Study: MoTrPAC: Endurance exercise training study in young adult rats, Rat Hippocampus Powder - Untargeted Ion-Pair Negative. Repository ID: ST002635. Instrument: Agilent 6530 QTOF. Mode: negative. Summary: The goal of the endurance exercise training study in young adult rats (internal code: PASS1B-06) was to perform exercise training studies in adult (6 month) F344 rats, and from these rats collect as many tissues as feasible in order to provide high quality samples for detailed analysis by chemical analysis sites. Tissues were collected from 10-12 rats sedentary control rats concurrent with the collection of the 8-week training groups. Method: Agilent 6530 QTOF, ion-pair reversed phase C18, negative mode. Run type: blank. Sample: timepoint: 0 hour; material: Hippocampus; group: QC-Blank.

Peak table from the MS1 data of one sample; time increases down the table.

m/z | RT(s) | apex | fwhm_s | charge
1183.223 | 889 | 1.9e3 | 10 | 1
869.566 | 889 | 1.2e3 | 18 | -
1190.025 | 889 | 1.1e3 | 6 | -
1088.018 | 889 | 9.6e2 | 12 | -
1124.002 | 889 | 8.1e2 | 27 | -
557.384 | 890 | 1.7e3 | 9 | -
667.095 | 890 | 1.4e3 | 10 | -
653.300 | 890 | 1.3e3 | 8 | -
837.053 | 890 | 1.3e3 | 11 | -
752.072 | 890 | 1.2e3 | 10 | -
984.994 | 890 | 1.2e3 | 11 | -
552.330 | 890 | 1.1e3 | 15 | -
388.179 | 890 | 7.8e2 | 7 | -
1085.851 | 890 | 7.5e2 | 12 | -
1164.018 | 890 | 7.4e2 | 11 | -
489.191 | 891 | 1.8e3 | 12 | 1
492.167 | 891 | 1.8e3 | 11 | 1
621.396 | 891 | 1.2e3 | 12 | -
1091.994 | 891 | 1.2e3 | 7 | -
1175.992 | 891 | 9.7e2 | 11 | -
477.952 | 891 | 7.7e2 | 15 | -
555.305 | 892 | 2.0e3 | 13 | -
495.302 | 892 | 1.7e3 | 28 | -
495.333 | 892 | 1.5e3 | 34 | -
1198.026 | 892 | 8.6e2 | 9 | -
633.034 | 892 | 7.8e2 | 30 | -
1156.022 | 892 | 7.3e2 | 10 | -
870.566 | 892 | 7.2e2 | 29 | -
1080.018 | 892 | 7.1e2 | 5 | -
1180.023 | 892 | 6.9e2 | 7 | -
674.362 | 893 | 1.6e3 | 10 | -
929.294 | 893 | 1.5e3 | 10 | 1
829.296 | 893 | 1.3e3 | 16 | -
408.192 | 893 | 1.2e3 | 12 | -
574.167 | 893 | 1.2e3 | 11 | -
728.646 | 893 | 1.1e3 | 20 | -
497.141 | 893 | 9.6e2 | 11 | -
852.583 | 893 | 9.6e2 | 8 | -
834.280 | 893 | 7.1e2 | 10 | -
1039.013 | 893 | 6.8e2 | 7 | -
675.024 | 893 | 6.6e2 | 8 | -
435.211 | 894 | 1.4e3 | 5 | -
467.309 | 894 | 1.4e3 | 10 | -
415.353 | 894 | 9.4e2 | 10 | -
1140.018 | 894 | 8.4e2 | 8 | -
472.337 | 894 | 8.4e2 | 15 | -
919.020 | 894 | 7.6e2 | 15 | -
653.376 | 894 | 7.5e2 | 7 | -
1064.014 | 894 | 6.9e2 | 12 | -
497.316 | 895 | 2.0e3 | 21 | 1
626.346 | 895 | 1.4e3 | 10 | -
1090.990 | 895 | 1.4e3 | 15 | -
609.256 | 895 | 8.4e2 | 6 | -
1176.973 | 895 | 8.3e2 | 6 | -
516.965 | 895 | 8.2e2 | 30 | -
1114.020 | 895 | 6.6e2 | 9 | -
836.053 | 896 | 1.9e3 | 13 | -
513.992 | 896 | 1.0e3 | 29 | -
1033.998 | 896 | 7.9e2 | 7 | -
476.329 | 896 | 7.2e2 | 11 | -
892.001 | 896 | 7.1e2 | 10 | -
1102.015 | 896 | 7.1e2 | 10 | -
868.565 | 897 | 1.7e3 | 41 | -
468.286 | 897 | 1.1e3 | 9 | -
627.350 | 897 | 9.3e2 | 8 | -
618.300 | 897 | 9.1e2 | 10 | -
670.234 | 897 | 8.6e2 | 7 | -
392.974 | 897 | 7.1e2 | 24 | -
132.924 | 898 | 1.8e3 | 37 | -
1010.142 | 898 | 7.7e2 | 5 | -
1106.001 | 898 | 7.3e2 | 18 | -
789.614 | 898 | 6.9e2 | 7 | -
585.255 | 899 | 1.7e3 | 9 | -
1030.208 | 899 | 1.5e3 | 9 | -
558.294 | 899 | 1.4e3 | 17 | -
1115.187 | 899 | 1.3e3 | 7 | -
755.211 | 899 | 1.1e3 | 6 | -
687.324 | 899 | 1.0e3 | 9 | -
540.328 | 899 | 1.0e3 | 9 | -
684.349 | 899 | 1.0e3 | 4 | -
925.167 | 899 | 8.5e2 | 4 | -
377.190 | 899 | 7.5e2 | 11 | -
1024.002 | 899 | 6.8e2 | 9 | -
543.306 | 900 | 2.0e3 | 9 | -
646.233 | 900 | 8.9e2 | 9 | -
1014.471 | 900 | 8.7e2 | 6 | -
349.206 | 900 | 8.3e2 | 7 | -
529.476 | 900 | 7.7e2 | 8 | -
480.928 | 900 | 7.2e2 | 15 | -
846.519 | 900 | 6.7e2 | 6 | -
561.258 | 901 | 1.9e3 | 9 | -
1100.651 | 901 | 1.7e3 | 5 | -
816.189 | 901 | 9.2e2 | 5 | -
540.334 | 901 | 9.0e2 | 11 | -
986.141 | 901 | 8.7e2 | 7 | -
929.496 | 901 | 8.6e2 | 7 | -
1099.450 | 901 | 8.3e2 | 4 | -
492.324 | 901 | 8.2e2 | 26 | -
638.983 | 901 | 7.5e2 | 41 | -
1020.020 | 901 | 7.4e2 | 11 | 1
